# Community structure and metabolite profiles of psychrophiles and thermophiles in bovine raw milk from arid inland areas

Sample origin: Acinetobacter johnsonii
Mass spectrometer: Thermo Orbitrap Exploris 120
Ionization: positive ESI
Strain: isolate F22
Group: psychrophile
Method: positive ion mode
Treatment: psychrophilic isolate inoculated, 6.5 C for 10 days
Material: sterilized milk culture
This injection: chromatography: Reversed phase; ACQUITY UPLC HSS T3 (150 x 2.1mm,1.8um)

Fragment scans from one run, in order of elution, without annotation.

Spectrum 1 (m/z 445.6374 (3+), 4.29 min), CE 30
m/e  intensity
1095.7493  411
585.3823  564
539.4047  376
334.7303  650
284.6825  576
202.1082  999

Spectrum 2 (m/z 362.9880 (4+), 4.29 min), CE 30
m/e  intensity
206.2129  401
204.3448  416
202.1087  999
176.5093  383

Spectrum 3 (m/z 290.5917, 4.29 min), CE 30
m/e  intensity
231.8318  480
219.8165  414
202.1078  999

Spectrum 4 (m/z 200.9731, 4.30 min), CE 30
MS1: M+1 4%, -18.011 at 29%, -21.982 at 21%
m/e  intensity
149.1864  764
114.9721  999
94.0099  688

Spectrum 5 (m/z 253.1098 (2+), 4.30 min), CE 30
m/e  intensity
184.1566  259
177.1028  308
170.0484  999
167.1303  113
153.0223  233
125.1079  120
123.1173  100
101.0950  537
60.0561  133
58.0654  110

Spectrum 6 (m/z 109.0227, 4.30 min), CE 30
m/e  intensity
96.0095  42
87.0043  999
86.0067  100
77.9990  316
42.0340  165

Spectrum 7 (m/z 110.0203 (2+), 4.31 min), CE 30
m/e  intensity
154.9908  98
131.9747  165
113.9640  261
110.0204  461
99.5125  78
98.5123  561
89.5070  548
88.0044  70
87.0043  999
77.9990  451

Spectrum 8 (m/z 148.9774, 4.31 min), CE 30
m/e  intensity
134.1790  169
126.9726  400
121.0290  999
108.0449  347

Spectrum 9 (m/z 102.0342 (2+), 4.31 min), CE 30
m/e  intensity
102.0342  388
99.5314  124
90.5261  596
88.0234  237
81.5208  220
79.0181  999
70.0128  290
67.5101  134
59.0606  192
56.9650  269

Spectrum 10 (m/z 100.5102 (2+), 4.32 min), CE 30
m/e  intensity
129.6049  71
79.0181  185
70.0335  59
67.3555  69
60.0444  100
59.0605  999

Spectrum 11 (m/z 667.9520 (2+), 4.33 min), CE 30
m/e  intensity
868.5558  835
667.9489  564
517.8602  764
485.2888  447
476.3266  527
285.1817  449
240.6400  395
202.1096  572
184.1706  999
172.0301  417

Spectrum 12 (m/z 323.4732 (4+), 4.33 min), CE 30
m/e  intensity
420.2286  378
284.6834  475
271.0038  344
258.1706  421
245.1553  347
221.7461  369
202.1085  999
193.1383  456
171.1258  396
158.2888  346

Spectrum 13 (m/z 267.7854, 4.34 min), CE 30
m/e  intensity
217.7082  310
202.1086  999
193.1392  826
168.7191  334
153.9824  327
145.0506  466

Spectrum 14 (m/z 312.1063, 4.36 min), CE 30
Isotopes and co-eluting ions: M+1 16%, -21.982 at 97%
m/e  intensity
312.1088  999
138.9269  204
122.4358  193
54.5757  192

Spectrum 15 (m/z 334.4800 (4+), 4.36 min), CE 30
m/e  intensity
898.2734  253
733.1471  215
362.9056  222
302.1975  276
288.0305  459
284.6858  468
284.1910  351
202.1080  999
193.1390  519
143.0951  264

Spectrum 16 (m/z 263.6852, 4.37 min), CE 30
m/e  intensity
202.1086  831
201.2058  906
123.1172  999
119.0277  394
110.9818  397
102.0918  953
95.0862  379
81.0702  597

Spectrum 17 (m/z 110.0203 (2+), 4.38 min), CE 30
m/e  intensity
154.9907  98
131.9746  162
113.9640  270
110.0203  430
99.5125  83
98.5123  573
89.5070  492
88.0044  69
87.0042  999
77.9990  417

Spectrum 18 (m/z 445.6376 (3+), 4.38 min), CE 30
m/e  intensity
1295.3824  551
585.3713  641
372.6658  542
334.7291  999
202.1082  981

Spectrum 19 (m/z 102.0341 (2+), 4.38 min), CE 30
m/e  intensity
102.0341  388
99.5314  101
90.5261  580
88.0234  229
81.5208  187
79.0181  999
70.0128  276
67.5101  135
59.0606  125
56.9650  246

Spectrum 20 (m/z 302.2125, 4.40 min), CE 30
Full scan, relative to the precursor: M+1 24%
m/e  intensity
302.2126  999
263.9813  69
240.9667  70
102.0918  99

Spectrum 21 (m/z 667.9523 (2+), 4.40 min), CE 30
m/e  intensity
1151.7614  468
667.9490  553
566.4507  316
547.9286  395
517.3691  472
485.2793  528
385.2726  379
375.7691  617
202.1075  737
184.1704  999

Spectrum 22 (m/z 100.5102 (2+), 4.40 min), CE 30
m/e  intensity
81.0970  73
79.0182  231
72.0447  77
66.9127  80
60.0447  117
59.0606  999
56.9650  84

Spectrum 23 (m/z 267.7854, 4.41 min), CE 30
m/e  intensity
208.3486  165
202.1073  999
193.6402  190
193.1398  497
164.7037  156
143.0945  474

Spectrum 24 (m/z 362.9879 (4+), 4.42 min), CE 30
m/e  intensity
1085.2567  521
1014.4451  541
836.1269  473
388.6725  536
285.1849  484
244.4464  483
202.1064  999
193.1421  484

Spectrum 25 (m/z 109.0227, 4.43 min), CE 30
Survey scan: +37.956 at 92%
m/e  intensity
96.0096  132
87.0043  999
86.0067  93
77.9989  82
42.0340  202

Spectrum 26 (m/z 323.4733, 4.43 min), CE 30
m/e  intensity
317.2985  337
267.3279  340
207.1592  310
202.1082  999
171.1260  523
143.0946  360
123.1173  996
102.0918  476
81.0703  400
58.0653  470

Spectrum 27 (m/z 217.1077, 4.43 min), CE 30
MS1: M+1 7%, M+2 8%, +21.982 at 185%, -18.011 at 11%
m/e  intensity
217.1055  999
173.0819  435
155.0709  711
111.0443  537

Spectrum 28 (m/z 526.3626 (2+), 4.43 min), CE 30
m/e  intensity
990.3640  660
868.5556  806
826.6224  664
385.2729  771
334.7307  718
202.1086  711
123.1177  999
115.2889  713

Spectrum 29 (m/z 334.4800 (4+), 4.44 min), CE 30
m/e  intensity
395.3011  210
302.1985  354
284.6859  363
202.1084  999
193.1401  219
143.0941  424

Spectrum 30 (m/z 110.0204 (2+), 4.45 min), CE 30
m/e  intensity
154.9908  82
131.9746  154
113.9640  256
110.0204  414
99.5125  72
98.5123  529
89.5070  493
88.0044  72
87.0042  999
77.9990  417

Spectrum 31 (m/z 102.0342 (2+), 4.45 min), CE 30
m/e  intensity
102.0342  445
99.5313  115
90.5261  659
88.0234  238
81.5208  243
79.0181  999
70.0128  269
67.5101  131
59.0606  128
56.9650  265

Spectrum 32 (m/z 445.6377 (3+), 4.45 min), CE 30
m/e  intensity
1236.1093  454
819.2666  576
656.0533  523
499.4590  504
495.2991  436
334.7286  999
285.1851  539
284.1868  433
202.1081  895
184.1702  549

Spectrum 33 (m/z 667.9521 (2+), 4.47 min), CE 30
m/e  intensity
1151.7356  600
667.9524  645
485.2857  411
476.3205  652
385.2713  559
375.7690  452
229.3760  325
212.4007  334
202.1103  631
184.1708  999

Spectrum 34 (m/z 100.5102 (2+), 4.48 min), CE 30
m/e  intensity
105.9744  72
90.5262  89
83.0124  85
79.0182  250
77.9617  75
60.0444  95
59.0606  999
55.0544  94
46.9033  78

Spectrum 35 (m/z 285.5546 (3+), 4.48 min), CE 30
m/e  intensity
745.0308  238
388.3081  690
302.1990  271
270.2804  551
244.0732  250
236.1940  512
202.1091  417
132.0400  231
123.1178  999
102.0919  914

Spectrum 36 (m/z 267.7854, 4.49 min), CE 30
m/e  intensity
227.1411  337
202.1087  999
193.1392  876
179.8036  278
145.0516  301
143.0947  566

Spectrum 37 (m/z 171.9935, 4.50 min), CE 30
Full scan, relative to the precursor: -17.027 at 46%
m/e  intensity
149.9414  738
148.9776  637
131.9304  607
130.9670  647
89.9398  269
89.0713  873
72.0448  576
46.0652  999

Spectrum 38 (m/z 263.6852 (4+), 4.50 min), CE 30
m/e  intensity
697.6085  649
193.1382  959
149.6308  626
123.1170  999

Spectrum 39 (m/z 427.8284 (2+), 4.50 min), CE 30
m/e  intensity
802.4969  338
765.9113  330
319.2345  334
202.1083  777
181.8761  306
151.7560  270
102.5658  276
102.0918  999

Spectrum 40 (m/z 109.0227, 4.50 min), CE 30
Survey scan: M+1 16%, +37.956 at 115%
m/e  intensity
87.0043  999
86.0066  82
77.9990  351
42.0340  208

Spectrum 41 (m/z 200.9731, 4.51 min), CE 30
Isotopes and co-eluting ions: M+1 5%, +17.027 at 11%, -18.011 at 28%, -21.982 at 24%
m/e  intensity
180.8931  464
145.0490  596
114.9719  999
85.0649  451
60.0682  496
54.9903  475
47.9398  432
46.0430  400

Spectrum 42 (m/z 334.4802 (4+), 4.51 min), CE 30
m/e  intensity
711.8007  264
613.1394  261
302.1955  468
293.9274  266
284.1876  280
202.1084  999
193.1391  691
143.0949  556

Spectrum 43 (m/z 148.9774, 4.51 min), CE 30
m/e  intensity
126.9725  669
121.0291  999
108.0452  429
74.9578  177
67.9350  182
43.0484  179

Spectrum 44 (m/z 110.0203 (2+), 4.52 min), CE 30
m/e  intensity
154.9907  79
131.9746  151
113.9640  267
110.0203  379
99.5125  67
98.5123  528
89.5069  478
88.0044  75
87.0042  999
77.9989  434

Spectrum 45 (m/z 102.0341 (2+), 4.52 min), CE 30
m/e  intensity
102.0341  499
99.5314  98
90.5261  670
88.0234  244
81.5207  268
79.0181  999
70.0128  290
67.5101  119
59.0606  128
56.9650  283

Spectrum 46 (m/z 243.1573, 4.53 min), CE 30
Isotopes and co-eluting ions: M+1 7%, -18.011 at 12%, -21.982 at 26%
m/e  intensity
243.1582  999
183.3873  98
164.7719  98
145.0511  102
136.3735  98
67.6523  93
61.8202  108

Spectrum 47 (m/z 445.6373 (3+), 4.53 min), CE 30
m/e  intensity
585.3808  476
485.2892  387
334.7297  999
284.6850  560
284.1854  611
202.1092  934
187.1840  383

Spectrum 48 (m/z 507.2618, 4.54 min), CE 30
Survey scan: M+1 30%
m/e  intensity
492.4868  365
381.2000  340
380.1990  999
312.8774  410
265.8446  314
233.1309  638
216.1041  526
204.1018  455
126.1537  332
57.8913  313

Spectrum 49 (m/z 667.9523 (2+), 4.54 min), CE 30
m/e  intensity
868.5684  688
667.9557  824
567.3629  964
524.8963  665
517.3582  999
337.3497  716
208.9237  607
202.1079  970
184.1703  873

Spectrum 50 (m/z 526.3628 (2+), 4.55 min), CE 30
m/e  intensity
699.0600  642
375.7702  677
320.1234  541
177.9279  522
165.8756  622
123.1176  999

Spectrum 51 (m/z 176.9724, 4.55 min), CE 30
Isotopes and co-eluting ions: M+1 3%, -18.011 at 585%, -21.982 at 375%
m/e  intensity
154.3737  895
149.1331  878
123.2754  904
113.0442  794
104.7629  763
86.4510  944
66.5637  999

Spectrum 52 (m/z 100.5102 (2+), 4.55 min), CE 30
m/e  intensity
132.6637  58
86.8593  65
79.0182  152
70.0131  153
60.0446  146
59.0606  999
51.5922  69

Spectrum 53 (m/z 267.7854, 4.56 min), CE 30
m/e  intensity
202.1085  999
193.1400  737
143.0950  966

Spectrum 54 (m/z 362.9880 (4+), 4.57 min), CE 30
m/e  intensity
924.9558  637
585.4061  615
421.8708  560
202.1078  999
184.1334  697
181.8702  573

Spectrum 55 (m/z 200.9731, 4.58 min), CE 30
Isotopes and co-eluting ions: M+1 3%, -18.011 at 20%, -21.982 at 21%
m/e  intensity
166.3842  945
114.9722  968
57.7768  999

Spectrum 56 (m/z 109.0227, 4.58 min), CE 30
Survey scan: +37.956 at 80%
m/e  intensity
87.0042  999
86.0066  94
77.9989  346
42.0340  183

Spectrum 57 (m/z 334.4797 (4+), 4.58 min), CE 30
m/e  intensity
767.7524  264
648.3311  229
499.4387  242
368.9732  225
302.1960  330
284.6867  236
202.1080  999
193.6411  245
193.1393  463
180.9467  203

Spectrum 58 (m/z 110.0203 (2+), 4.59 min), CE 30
m/e  intensity
154.9907  74
131.9746  147
113.9640  265
110.0203  326
99.5124  64
98.5123  541
89.5069  468
88.0044  69
87.0042  999
77.9989  445

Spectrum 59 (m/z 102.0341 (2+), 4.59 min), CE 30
m/e  intensity
102.0341  569
99.5314  128
90.5261  717
88.0233  235
81.5207  272
79.0181  999
70.0127  321
67.5101  120
59.0605  136
56.9650  292

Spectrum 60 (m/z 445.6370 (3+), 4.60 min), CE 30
m/e  intensity
1081.7018  463
427.0610  535
334.7289  486
284.1887  618
202.1079  999
150.4049  432

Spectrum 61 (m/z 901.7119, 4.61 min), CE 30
m/e  intensity
715.4978  220
623.2473  256
606.2462  327
605.2366  999
514.8239  182
487.4480  209
240.2329  200

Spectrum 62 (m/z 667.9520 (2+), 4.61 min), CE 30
m/e  intensity
868.5641  990
667.9442  985
517.3572  999
385.2709  712
375.7685  750
347.7129  565
325.7218  619
202.1087  945
184.1707  671
170.4077  595

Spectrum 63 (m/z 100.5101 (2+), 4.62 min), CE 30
m/e  intensity
151.2573  61
110.6882  73
90.5261  63
79.0181  159
74.8461  58
65.4694  53
60.0445  116
59.0606  999
56.9651  85

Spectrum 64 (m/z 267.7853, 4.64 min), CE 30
m/e  intensity
202.1084  999
195.4842  273
193.1393  675
145.0498  422
143.0954  525

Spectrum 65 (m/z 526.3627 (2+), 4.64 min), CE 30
m/e  intensity
585.3938  893
519.2629  910
256.6364  808
153.9387  999
117.6013  861

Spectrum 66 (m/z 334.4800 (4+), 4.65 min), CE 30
m/e  intensity
574.6676  269
302.1972  318
285.1859  416
284.6836  281
277.1379  250
202.1085  999
193.1400  533
189.5561  245
145.0512  283
143.0949  335

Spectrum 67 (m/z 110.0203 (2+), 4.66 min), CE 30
m/e  intensity
154.9907  74
131.9746  144
113.9640  257
110.0203  339
99.5125  66
98.5123  555
89.5070  463
88.0044  63
87.0042  999
77.9990  427

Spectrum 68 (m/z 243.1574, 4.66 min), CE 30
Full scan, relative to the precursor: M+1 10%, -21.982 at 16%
m/e  intensity
243.1573  999
132.8633  51
128.4342  44
60.7399  52
58.0652  60
55.8186  42

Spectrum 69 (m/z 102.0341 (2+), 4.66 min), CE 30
m/e  intensity
102.0342  593
99.5314  120
90.5261  724
88.0234  236
81.5208  278
79.0181  999
70.0128  281
67.5102  132
59.0606  162
56.9650  285

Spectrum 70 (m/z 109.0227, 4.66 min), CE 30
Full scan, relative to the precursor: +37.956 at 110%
m/e  intensity
87.0043  999
86.0067  105
77.9990  367
42.0340  189

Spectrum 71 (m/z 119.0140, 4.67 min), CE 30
m/e  intensity
72.0811  999
59.0731  214
58.0656  50
56.9485  41
45.9655  41
43.0182  45

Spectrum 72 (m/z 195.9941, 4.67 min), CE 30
m/e  intensity
169.0335  68
168.0297  999
153.0775  161
150.0191  121
126.9725  45

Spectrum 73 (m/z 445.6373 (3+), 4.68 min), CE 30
m/e  intensity
1197.7260  444
1160.5107  470
586.3809  432
585.3715  695
544.6664  376
334.7302  461
284.1875  477
245.1507  438
202.1094  999
169.7713  416

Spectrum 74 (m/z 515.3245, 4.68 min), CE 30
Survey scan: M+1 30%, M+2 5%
m/e  intensity
115.1316  382
114.1280  999

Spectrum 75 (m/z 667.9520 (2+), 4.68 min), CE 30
m/e  intensity
868.5592  739
667.9539  745
636.4426  669
517.3542  819
476.3187  957
385.2710  861
302.1982  677
284.1877  782
202.1085  999
184.1701  858

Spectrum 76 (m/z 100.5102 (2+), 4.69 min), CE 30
m/e  intensity
190.5170  59
90.5261  67
83.9171  56
79.0181  191
60.0445  97
59.0606  999
54.3156  55
48.1465  61

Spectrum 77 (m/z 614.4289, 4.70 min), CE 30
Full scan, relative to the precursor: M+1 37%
m/e  intensity
114.1280  999

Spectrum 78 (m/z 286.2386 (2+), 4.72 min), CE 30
m/e  intensity
510.4135  121
389.3111  179
388.3656  92
388.3076  928
271.2840  97
270.2792  343
145.0506  240
123.1172  363
102.0916  999
62.0603  225

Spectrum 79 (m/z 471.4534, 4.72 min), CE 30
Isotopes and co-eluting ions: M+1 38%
m/e  intensity
471.4518  999
371.3655  570
354.8439  276
331.3345  603
270.2815  384
265.9271  316
184.1689  355
99.9744  267
78.0848  284

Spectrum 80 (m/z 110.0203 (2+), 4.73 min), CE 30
m/e  intensity
154.9906  68
131.9746  145
113.9640  268
110.0203  375
99.5125  68
98.5123  572
89.5069  456
88.0044  64
87.0042  999
77.9989  424

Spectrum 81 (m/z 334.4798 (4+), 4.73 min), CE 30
m/e  intensity
1154.0432  336
999.0737  309
689.3200  333
313.8925  292
302.1978  336
284.1865  469
209.6765  286
202.1086  999
193.1386  801
143.0946  433

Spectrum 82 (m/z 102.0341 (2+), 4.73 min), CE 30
m/e  intensity
102.0342  676
99.5313  133
90.5261  769
88.0234  225
81.5208  293
79.0181  999
70.0128  306
67.5101  126
59.0606  175
56.9650  309

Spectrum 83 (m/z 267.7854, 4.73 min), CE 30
m/e  intensity
245.8155  426
202.1084  999
193.1409  487
185.5592  425
139.4399  442

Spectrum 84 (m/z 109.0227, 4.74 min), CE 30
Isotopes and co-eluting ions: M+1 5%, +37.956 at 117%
m/e  intensity
87.0043  999
86.0067  100
77.9990  338
42.0340  196

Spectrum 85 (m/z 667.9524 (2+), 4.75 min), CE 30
m/e  intensity
1151.7211  702
868.5496  999
607.6876  716
597.9095  839
481.7039  715
476.3157  812
385.2733  912
325.7291  962
202.1097  757
184.1719  854

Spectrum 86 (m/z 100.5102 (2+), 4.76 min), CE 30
m/e  intensity
90.5258  64
88.0234  116
81.8302  59
79.4477  55
79.0182  218
74.8618  61
70.0128  82
60.0447  167
59.0606  999
55.6120  61

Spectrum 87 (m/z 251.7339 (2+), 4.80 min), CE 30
m/e  intensity
390.3369  464
374.3112  106
373.3091  258
196.1730  189
195.6713  999
159.1267  228
70.5552  92
58.0651  120
57.0700  446

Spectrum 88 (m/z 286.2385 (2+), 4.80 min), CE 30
m/e  intensity
388.3074  918
270.2809  716
145.0499  285
123.1171  500
102.0918  999
98.5542  367
85.4679  280

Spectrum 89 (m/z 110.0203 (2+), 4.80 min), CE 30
m/e  intensity
154.9907  81
131.9747  146
113.9640  283
110.0204  384
99.5125  66
98.5123  560
89.5070  470
88.0044  61
87.0043  999
77.9990  436

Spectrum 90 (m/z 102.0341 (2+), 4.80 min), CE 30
m/e  intensity
122.5475  125
102.0342  744
99.5314  132
90.5261  777
88.0234  224
81.5208  306
79.0181  999
70.0128  326
59.0606  200
56.9650  303

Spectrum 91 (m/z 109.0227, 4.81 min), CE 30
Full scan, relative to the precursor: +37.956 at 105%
m/e  intensity
96.0095  42
87.0042  999
86.0066  103
77.9989  369
42.0340  201

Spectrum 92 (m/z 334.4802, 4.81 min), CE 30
m/e  intensity
272.2610  887
228.2303  250
202.1083  787
193.1388  543
184.1357  256
143.0945  346
123.1172  912
102.0918  999
81.0703  422

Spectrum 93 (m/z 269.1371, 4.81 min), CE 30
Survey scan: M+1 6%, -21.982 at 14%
m/e  intensity
269.1359  999
111.9131  135
101.0633  142
63.3681  169
56.2924  140

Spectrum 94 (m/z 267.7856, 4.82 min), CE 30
m/e  intensity
202.1087  999
193.1387  634
155.8714  384
143.0948  737
134.0169  371
123.1170  872
102.0915  684
85.0652  397
81.0705  721
57.0705  398

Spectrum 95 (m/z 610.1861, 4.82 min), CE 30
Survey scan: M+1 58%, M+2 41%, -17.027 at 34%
m/e  intensity
355.0722  919
299.0610  529
285.0100  999
253.9124  272
239.0949  578
221.0850  318
213.8379  234
149.0456  255
91.0575  444
73.0471  455

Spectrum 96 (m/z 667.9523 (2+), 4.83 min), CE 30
m/e  intensity
1152.7516  779
1151.7379  893
937.3234  623
849.5775  573
488.4994  558
361.0209  505
284.1873  521
254.0202  507
207.0988  599
184.1709  999

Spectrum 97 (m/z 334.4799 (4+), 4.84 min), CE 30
m/e  intensity
482.5620  342
362.1172  347
202.1081  999
193.1396  942
150.1906  318

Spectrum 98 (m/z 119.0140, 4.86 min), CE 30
m/e  intensity
72.0811  999
59.0732  145
58.0656  96

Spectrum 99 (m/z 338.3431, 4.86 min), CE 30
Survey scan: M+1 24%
m/e  intensity
338.3465  839
312.9838  815
125.0443  789
123.1171  999
81.0704  825

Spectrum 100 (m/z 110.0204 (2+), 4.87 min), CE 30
m/e  intensity
154.9908  79
131.9747  146
113.9641  280
110.0204  424
99.5125  73
98.5124  582
89.5070  515
88.0045  64
87.0043  999
77.9990  447
